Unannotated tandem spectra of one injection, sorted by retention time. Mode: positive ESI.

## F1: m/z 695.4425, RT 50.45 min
dominant (above 50% of base peak) at m/z 591.358,535.296,184.073.
major (20-50%) at m/z 647.420,479.236,185.076.
minor (5-20%) at m/z 639.371,621.412,583.315,527.246,509.247,453.182,419.233,363.172,221.153,186.077.
trace (below 5%) at m/z 602.247,342.286,307.109,160.167,155.868,137.079.

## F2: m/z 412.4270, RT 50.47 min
dominant (above 50% of base peak) at m/z 300.326.
major (20-50%) at m/z 394.404.
minor (5-20%) at m/z 384.411,383.408,370.403,338.377,282.315.
trace (below 5%) at m/z 382.404,352.393,351.362,340.357,326.378,326.342,296.332,142.123,109.101,97.101,95.086,90.091.

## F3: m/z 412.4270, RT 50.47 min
dominant (above 50% of base peak) at m/z 301.243.
minor (5-20%) at m/z 379.805,369.430,353.677,349.403,342.153,301.964,285.814,256.217,243.291,193.234,156.824,153.200.

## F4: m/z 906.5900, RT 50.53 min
dominant (above 50% of base peak) at m/z 888.996.
major (20-50%) at m/z 889.942,888.239,601.809,429.326.
minor (5-20%) at m/z 874.971,872.981,872.024,870.845,851.179,849.046,846.897,835.871,831.805,807.884,795.017,720.890,695.799,665.025,646.862,603.844,355.033.

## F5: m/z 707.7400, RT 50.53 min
dominant (above 50% of base peak) at m/z 184.073.
major (20-50%) at m/z 354.373,186.078,185.077.
trace (below 5%) at m/z 187.081.

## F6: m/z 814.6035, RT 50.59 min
dominant (above 50% of base peak) at m/z 629.752.
major (20-50%) at m/z 796.842,184.112.
minor (5-20%) at m/z 782.849,756.859,702.772,628.735,627.850.
trace (below 5%) at m/z 806.003,780.830,755.765,754.963,729.647,630.759,573.728,399.275,227.277,185.204.

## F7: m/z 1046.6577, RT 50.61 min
dominant (above 50% of base peak) at m/z 884.937.
major (20-50%) at m/z 885.928.
minor (5-20%) at m/z 499.594,498.575.

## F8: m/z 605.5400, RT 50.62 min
dominant (above 50% of base peak) at m/z 266.327.
major (20-50%) at m/z 587.699,549.545,530.653,322.368,321.348,267.293,248.301,247.288.
minor (5-20%) at m/z 586.798,548.759,531.765,493.472,323.394,149.157,135.128.
trace (below 5%) at m/z 304.356,165.149.

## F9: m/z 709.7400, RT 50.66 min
dominant (above 50% of base peak) at m/z 691.723,184.179.
major (20-50%) at m/z 653.770.
minor (5-20%) at m/z 692.752,667.699,664.827,664.007,651.779,650.865,649.778,646.838,633.706,597.645,585.699,185.144.
trace (below 5%) at m/z 700.112,674.893,673.830,625.685,623.816,510.809,453.516.

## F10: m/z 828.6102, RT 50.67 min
dominant (above 50% of base peak) at m/z 810.885.
major (20-50%) at m/z 794.850,184.132.
minor (5-20%) at m/z 792.835,646.729,588.574,423.386.
trace (below 5%) at m/z 811.636,810.250,769.715,716.897,643.700,185.098.

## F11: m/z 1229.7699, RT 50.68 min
dominant (above 50% of base peak) at m/z 1213.402,1212.404,1200.303,1198.227,1130.175,1118.376,1117.368,1088.155,1071.084,876.039,731.040.
major (20-50%) at m/z 1198.908,1116.312,1093.110,973.906,960.428,861.060,793.901,743.821,668.809,631.891,512.700.

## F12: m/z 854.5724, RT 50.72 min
dominant (above 50% of base peak) at m/z 836.842.
major (20-50%) at m/z 820.913,184.166.
minor (5-20%) at m/z 837.832,801.699,796.859,795.909,794.807,791.873,742.985,695.686,599.858,588.656,575.752.
trace (below 5%) at m/z 822.637,669.898,627.610,614.680,589.632,577.873,572.727,494.564.

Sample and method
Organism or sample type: Homo sapiens
Acquired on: LTQ Orbitrap Velos
Preparation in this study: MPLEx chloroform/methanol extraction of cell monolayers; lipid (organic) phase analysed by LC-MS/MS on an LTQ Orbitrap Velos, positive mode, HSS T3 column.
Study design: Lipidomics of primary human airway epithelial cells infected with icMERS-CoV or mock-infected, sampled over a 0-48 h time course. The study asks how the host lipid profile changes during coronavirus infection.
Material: primary human airway epithelial cells
Method: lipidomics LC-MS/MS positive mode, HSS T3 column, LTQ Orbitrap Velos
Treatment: icMERS-CoV infection
Time: 48 h
Project: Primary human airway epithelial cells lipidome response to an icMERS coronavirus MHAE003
